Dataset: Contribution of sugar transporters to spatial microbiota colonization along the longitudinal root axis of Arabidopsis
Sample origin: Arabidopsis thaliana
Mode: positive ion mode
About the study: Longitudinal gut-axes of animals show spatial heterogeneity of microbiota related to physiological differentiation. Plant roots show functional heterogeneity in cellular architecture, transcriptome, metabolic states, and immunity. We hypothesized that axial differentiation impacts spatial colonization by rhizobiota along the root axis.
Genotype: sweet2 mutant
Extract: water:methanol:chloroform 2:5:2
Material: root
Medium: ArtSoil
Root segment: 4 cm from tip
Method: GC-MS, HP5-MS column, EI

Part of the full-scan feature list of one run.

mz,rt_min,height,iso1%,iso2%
337.2,16.96,2.6e3,27,-
217.1,16.97,1.1e4,-,-
262.1,16.97,3.9e3,-,-
277.1,16.97,2.0e3,32,-
364.2,16.97,5.4e3,-,-
394.2,16.97,4.2e3,-,-
305.1,16.97,3.4e3,-,-
189.0,16.97,3.1e3,-,-
393.1,16.97,2.9e3,-,-
336.1,16.97,2.8e3,-,-
219.0,16.97,2.1e3,-,-
365.1,16.97,2.3e3,-,-
221.1,16.98,6.1e3,-,-
372.2,16.99,3.1e3,33,13
71.1,17.05,1.9e4,-,-
67.1,17.05,1.7e4,-,-
72.1,17.05,1.5e4,-,-
84.1,17.05,1.5e4,-,-
109.1,17.05,1.4e4,-,-
85.1,17.05,1.4e4,-,-
89.0,17.05,1.3e4,-,-
105.0,17.05,1.2e4,15,-
188.1,17.05,1.1e4,-,-
61.0,17.05,1.1e4,10,7
99.0,17.05,1.1e4,-,-
327.3,17.05,1.1e4,30,-
70.1,17.05,1.0e4,-,-
135.1,17.05,8.9e3,15,28
199.1,17.05,8.1e3,-,-
121.1,17.05,8.0e3,-,-
96.1,17.05,7.8e3,-,-
93.0,17.05,7.5e3,-,-
174.1,17.05,7.0e3,22,-
115.0,17.05,6.6e3,-,-
154.1,17.05,6.5e3,-,-
285.2,17.05,6.4e3,33,-
107.1,17.05,6.1e3,-,-
125.1,17.05,6.0e3,-,-
269.1,17.05,5.9e3,-,-
101.0,17.05,5.8e3,-,-
68.1,17.05,5.8e3,-,-
82.0,17.05,5.6e3,-,-
91.1,17.05,4.6e3,-,-
87.0,17.05,4.2e3,-,-
189.1,17.05,4.0e3,-,-
126.1,17.05,3.8e3,-,-
86.0,17.05,3.7e3,-,-
139.1,17.05,3.6e3,-,-
168.1,17.05,3.5e3,-,-
140.1,17.05,3.2e3,-,-
312.2,17.05,2.7e3,-,-
167.1,17.05,2.6e3,-,-
200.1,17.05,2.5e3,-,-
163.0,17.05,2.5e3,-,-
88.0,17.05,2.4e3,-,-
90.0,17.05,2.3e3,-,-
94.0,17.05,2.0e3,-,-
171.0,17.06,1.9e4,20,-
271.2,17.06,1.6e4,25,13
241.1,17.06,1.3e4,-,-
215.1,17.06,1.2e4,24,-
112.1,17.06,1.1e4,-,-
229.1,17.06,9.2e3,-,-
173.1,17.06,8.5e3,-,-
311.2,17.06,7.2e3,-,-
355.3,17.06,7.2e3,-,-
223.2,17.06,6.7e3,-,-
283.2,17.06,6.5e3,28,-
157.0,17.06,6.5e3,-,-
213.1,17.06,6.2e3,-,-
123.1,17.06,4.7e3,-,-
339.2,17.06,4.6e3,-,-
113.1,17.06,4.1e3,-,-
210.1,17.06,4.0e3,-,-
110.1,17.06,3.6e3,-,-
153.1,17.06,3.0e3,-,-
237.1,17.06,2.6e3,-,-
224.2,17.06,2.3e3,-,-
266.2,17.06,2.2e3,-,-
291.1,17.08,8.9e3,-,-
292.1,17.08,3.1e3,-,-
205.1,17.08,2.9e3,-,-
181.0,17.09,4.3e3,-,-
306.1,17.09,2.5e3,-,-
190.0,17.09,2.3e3,-,-
255.1,17.09,1.1e4,28,-
305.1,17.09,6.2e3,-,-
245.1,17.09,3.5e3,-,-
371.1,17.09,2.3e3,-,-
367.0,17.09,2.3e3,-,-
395.1,17.09,2.1e3,-,-
191.1,17.10,1.6e4,20,20
422.1,17.10,1.1e4,43,22
398.1,17.10,1.1e4,32,16
217.1,17.10,1.0e4,-,-
318.1,17.10,7.6e3,-,-
270.1,17.10,7.1e3,-,-
239.1,17.10,6.3e3,28,-
407.1,17.10,4.7e3,33,27
394.1,17.10,4.6e3,-,-
387.1,17.10,4.1e3,38,-
497.2,17.10,3.7e3,48,-
169.0,17.10,3.6e3,-,-
319.1,17.10,3.0e3,34,18
589.3,17.10,2.9e3,31,11
389.1,17.10,2.9e3,33,-
432.2,17.10,2.8e3,-,-
331.1,17.10,2.7e3,-,-
383.1,17.10,2.6e3,37,27
369.1,17.10,9.5e3,-,-
587.3,17.10,9.2e3,46,-
301.1,17.10,7.1e3,-,-
345.1,17.10,6.0e3,-,-
370.1,17.10,4.8e3,-,-
225.0,17.10,4.5e3,-,-
373.1,17.10,4.4e3,30,-
433.2,17.10,3.7e3,-,-
308.0,17.10,3.5e3,31,16
230.1,17.10,7.0e3,-,-
142.0,17.11,3.3e3,-,-
231.0,17.11,2.2e3,-,-
253.0,17.12,3.7e3,-,-
252.1,17.12,2.1e3,-,-
300.1,17.12,1.2e4,-,-
100.1,17.12,1.2e4,-,-
244.1,17.12,8.2e3,-,-
154.0,17.12,5.9e3,-,-
116.0,17.12,4.7e3,-,-
114.0,17.12,4.1e3,-,-
258.1,17.12,3.4e3,-,-
347.1,17.12,3.1e3,-,-
102.0,17.12,3.0e3,-,-
141.0,17.12,3.0e3,-,-
98.1,17.12,2.8e3,-,-
140.0,17.12,2.7e3,-,-
170.0,17.12,2.3e3,-,-
167.0,17.12,2.2e3,-,-
112.0,17.12,2.1e3,-,-
218.1,17.12,9.9e3,25,14
115.1,17.12,9.0e3,-,-
155.1,17.12,8.9e3,-,-
297.1,17.12,8.4e3,31,-
324.1,17.12,8.1e3,-,-
210.0,17.12,7.7e3,-,-
516.3,17.12,7.5e3,43,25
259.1,17.12,7.1e3,-,-
216.1,17.12,6.7e3,-,-
274.1,17.12,6.4e3,-,-
488.2,17.12,6.0e3,40,29
188.0,17.12,4.8e3,-,-
139.0,17.12,4.3e3,-,-
346.1,17.12,4.1e3,-,-
195.0,17.12,3.2e3,-,-
232.1,17.12,3.2e3,-,-
182.1,17.12,3.2e3,-,-
531.3,17.12,3.1e3,56,-
172.0,17.12,2.9e3,-,-
197.0,17.12,2.8e3,-,-
427.2,17.12,2.6e3,46,-
146.1,17.12,2.4e3,-,-
275.1,17.12,2.4e3,-,-
260.0,17.12,2.3e3,-,-
226.0,17.12,2.2e3,-,-
144.0,17.12,2.1e3,-,-
426.2,17.13,5.4e3,-,-
174.0,17.13,2.4e3,-,-
179.0,17.13,2.2e3,-,-
189.0,17.19,4.5e3,-,-
235.1,17.19,3.5e3,27,-
103.0,17.20,1.7e4,12,-
172.1,17.20,6.9e3,-,-
394.2,17.20,6.4e3,43,26
393.2,17.20,4.0e3,-,-
364.1,17.20,3.6e3,-,-
173.0,17.20,3.4e3,-,-
277.1,17.20,2.7e3,-,-
231.0,17.20,2.4e3,-,-
334.1,17.20,1.4e4,-,-
335.1,17.20,7.7e3,32,16
305.1,17.20,3.6e3,-,-
365.2,17.20,3.1e3,-,-
306.0,17.20,2.4e3,-,-
262.1,17.20,2.0e3,-,-
280.1,17.29,2.3e3,-,-
267.0,17.29,1.8e4,26,23
265.0,17.29,9.3e3,-,-
205.0,17.29,8.2e3,-,-
403.0,17.29,5.9e3,30,13
475.0,17.29,5.8e3,41,-
193.0,17.29,3.5e3,-,-
250.9,17.29,3.2e3,-,-
206.0,17.29,2.7e3,-,-
401.0,17.29,1.9e4,40,-
327.0,17.29,1.3e4,33,22
325.0,17.29,1.2e4,31,-
503.2,17.29,1.2e4,-,-
369.1,17.29,1.1e4,36,26
191.0,17.29,8.0e3,-,-
399.0,17.29,7.7e3,35,-
133.0,17.29,7.4e3,-,-
504.1,17.29,7.3e3,-,-
489.1,17.29,7.0e3,48,-
535.0,17.29,6.2e3,42,-
279.0,17.29,6.0e3,-,-
339.0,17.29,5.9e3,37,-
461.0,17.29,5.8e3,39,-
145.0,17.29,5.3e3,-,-
505.1,17.29,5.1e3,36,15
459.0,17.29,4.9e3,40,-
413.0,17.29,4.0e3,44,-
385.0,17.29,3.6e3,39,-
248.9,17.29,3.3e3,-,-
266.0,17.29,3.0e3,-,-
491.1,17.29,2.8e3,27,16
537.0,17.29,2.5e3,41,16
323.0,17.29,2.3e3,-,-
473.0,17.29,2.2e3,-,-
577.1,17.29,2.2e3,58,-
477.0,17.29,2.0e3,38,21
462.9,17.29,2.0e3,40,13
219.1,17.30,2.4e3,-,-
144.1,17.31,2.1e3,-,-
116.0,17.31,2.0e3,-,-
284.2,17.33,6.3e3,29,-
70.0,17.33,2.8e3,-,-
152.1,17.33,2.8e3,-,-
368.1,17.39,2.6e3,36,22
117.0,17.39,8.4e3,16,-
116.0,17.39,4.0e3,-,-
161.0,17.39,2.2e3,20,-
203.0,17.56,3.1e3,-,-
85.0,17.57,2.6e3,-,-
98.0,17.58,4.8e3,-,-
342.1,17.62,2.5e3,-,-
156.0,17.62,2.2e3,-,-
165.1,17.62,4.1e3,-,-
290.1,17.62,1.0e4,30,14
319.1,17.63,4.2e3,-,-
205.1,17.63,3.5e3,-,-
131.0,17.66,8.8e3,-,-
221.1,17.69,1.1e4,25,17
295.1,17.69,5.9e3,26,22
369.1,17.70,3.1e3,40,27
355.0,17.70,2.1e3,-,-
203.1,17.77,2.4e3,-,-
355.3,17.79,4.3e3,-,-
204.1,17.80,8.1e3,-,-
89.0,17.82,2.2e3,-,-
219.0,17.82,2.5e3,24,-
459.2,17.82,2.5e3,49,-
217.1,17.83,1.5e4,-,-
218.1,17.83,4.5e3,-,-
129.0,17.83,5.6e3,-,-
314.1,17.83,2.6e3,-,-
101.0,17.83,2.1e3,-,-
299.1,17.84,1.9e4,28,15
357.1,17.84,5.4e3,27,26
160.0,17.84,3.7e3,-,-
157.0,17.84,3.1e3,-,-
387.1,17.84,1.5e4,39,19
247.1,17.84,5.8e3,24,-
331.1,17.84,2.5e3,33,-
161.0,17.84,2.2e3,-,-
219.0,17.91,2.4e3,-,-
205.0,17.91,3.1e3,-,-
228.0,17.91,2.0e3,-,-
131.0,17.91,1.0e4,18,-
116.0,17.91,4.0e3,-,-
186.0,17.91,3.2e3,-,-
105.0,17.91,2.8e3,-,-
341.0,17.91,2.5e3,-,-
143.0,17.91,2.3e3,-,-
217.1,17.92,1.8e4,25,-
247.1,17.92,1.8e4,25,11
315.1,17.92,1.5e4,30,16
357.1,17.92,1.3e4,32,18
160.1,17.92,1.2e4,-,-
129.0,17.92,1.2e4,-,-
133.0,17.92,9.2e3,-,-
191.0,17.92,8.2e3,23,-
157.0,17.92,6.9e3,-,-
161.1,17.92,6.3e3,21,25
204.1,17.92,6.0e3,-,-
103.0,17.92,5.5e3,-,-
331.1,17.92,5.4e3,-,-
101.0,17.92,4.4e3,-,-
117.0,17.92,4.1e3,-,-
210.9,17.92,3.7e3,-,-
189.0,17.92,3.5e3,-,-
230.0,17.92,3.3e3,-,-
89.0,17.92,3.1e3,-,-
231.0,17.92,3.0e3,-,-
203.0,17.92,2.6e3,-,-
332.1,17.92,2.4e3,-,-
158.0,17.92,2.3e3,-,-
376.1,17.92,2.2e3,35,20
305.1,17.92,2.2e3,34,30
314.1,17.92,6.4e3,-,-
471.2,17.92,5.7e3,37,25
130.0,17.92,4.1e3,-,-
283.0,17.92,3.3e3,32,-
193.0,17.92,2.9e3,23,-
225.0,17.92,2.6e3,27,-
407.1,17.92,2.5e3,32,19
286.1,17.92,2.0e3,-,-
285.2,18.02,2.8e3,25,-
205.0,18.03,2.3e3,-,-
387.1,18.05,7.6e3,-,-
315.1,18.05,3.8e3,-,-
388.1,18.05,3.3e3,-,-
357.1,18.05,2.6e3,34,24
299.1,18.05,9.8e3,27,16
247.1,18.05,3.4e3,20,-
389.1,18.05,2.2e3,27,-
129.0,18.11,5.8e3,-,-
305.1,18.17,2.7e3,-,-
219.1,18.18,3.3e3,25,-
217.1,18.18,1.1e4,-,-
204.1,18.18,7.9e3,-,-
292.1,18.18,3.2e3,-,-
239.1,18.21,7.0e3,27,-
265.0,18.24,1.1e4,-,-
133.0,18.24,8.9e3,-,-
279.1,18.24,7.8e3,-,-
131.0,18.24,7.3e3,-,-
461.0,18.24,6.6e3,41,28
145.0,18.24,6.3e3,-,-
489.1,18.24,6.0e3,43,-
117.0,18.24,5.4e3,-,-
413.0,18.24,4.6e3,43,-
459.0,18.24,4.4e3,-,-
206.1,18.24,4.1e3,-,-
249.0,18.24,3.4e3,-,-
250.9,18.24,3.3e3,26,-
280.0,18.24,3.0e3,-,-
384.9,18.24,3.0e3,41,-
87.0,18.24,3.0e3,-,-
340.0,18.24,2.4e3,-,-
163.0,18.24,2.3e3,-,-
459.9,18.24,2.2e3,-,-
477.0,18.24,2.2e3,-,-
285.0,18.24,2.0e3,-,-
401.0,18.24,1.9e4,36,26
369.1,18.24,1.6e4,38,-
326.9,18.24,1.5e4,31,23
205.1,18.24,1.4e4,-,-
325.0,18.24,1.3e4,34,-
399.0,18.24,8.1e3,43,-
475.0,18.24,6.5e3,-,-
433.1,18.24,6.4e3,25,10
339.0,18.24,6.2e3,-,-
371.1,18.24,4.9e3,32,16
193.0,18.24,4.8e3,-,-
476.0,18.24,3.6e3,-,-
266.0,18.24,3.5e3,-,-
535.0,18.24,3.5e3,51,-
189.0,18.24,2.7e3,-,-
353.0,18.24,2.3e3,-,-
487.1,18.24,2.2e3,39,-
473.0,18.24,2.2e3,-,-
491.1,18.24,2.1e3,39,17
191.0,18.25,1.8e4,-,-
192.0,18.25,4.6e3,-,-
533.0,18.25,2.1e3,48,-
217.1,18.25,1.7e4,24,20
331.1,18.25,1.0e4,36,22
103.0,18.25,6.7e3,-,-
307.1,18.25,5.6e3,-,-
259.1,18.25,5.2e3,30,15
421.2,18.25,4.6e3,35,26
262.1,18.25,4.4e3,-,-
319.1,18.25,5.7e3,35,-
204.1,18.25,5.5e3,-,-
305.1,18.25,4.2e3,-,-
97.0,18.25,2.1e3,-,-
117.0,18.37,5.8e3,-,-
132.0,18.37,2.8e3,-,-
145.0,18.37,2.5e3,-,-
369.3,18.37,4.3e3,33,12
218.1,18.38,3.8e3,-,-
307.1,18.41,2.5e3,32,18
319.1,18.41,2.1e3,-,-
331.1,18.42,2.6e3,-,-
307.1,18.47,2.5e3,28,23
197.0,18.52,3.2e3,24,23
331.1,18.52,3.0e3,-,-
315.1,18.56,1.7e4,27,21
299.1,18.56,1.6e4,25,16
217.1,18.56,1.0e4,-,-
191.0,18.56,7.8e3,-,-
387.1,18.56,7.1e3,42,-
389.1,18.56,4.4e3,33,23
343.0,18.56,2.0e3,-,-
305.1,18.56,2.6e3,-,-
246.1,18.56,2.4e3,-,-
204.0,18.56,5.1e3,-,-
91.0,18.60,2.4e3,-,-
221.1,18.63,9.9e3,22,14
295.1,18.63,5.1e3,31,23
369.1,18.64,3.4e3,39,26
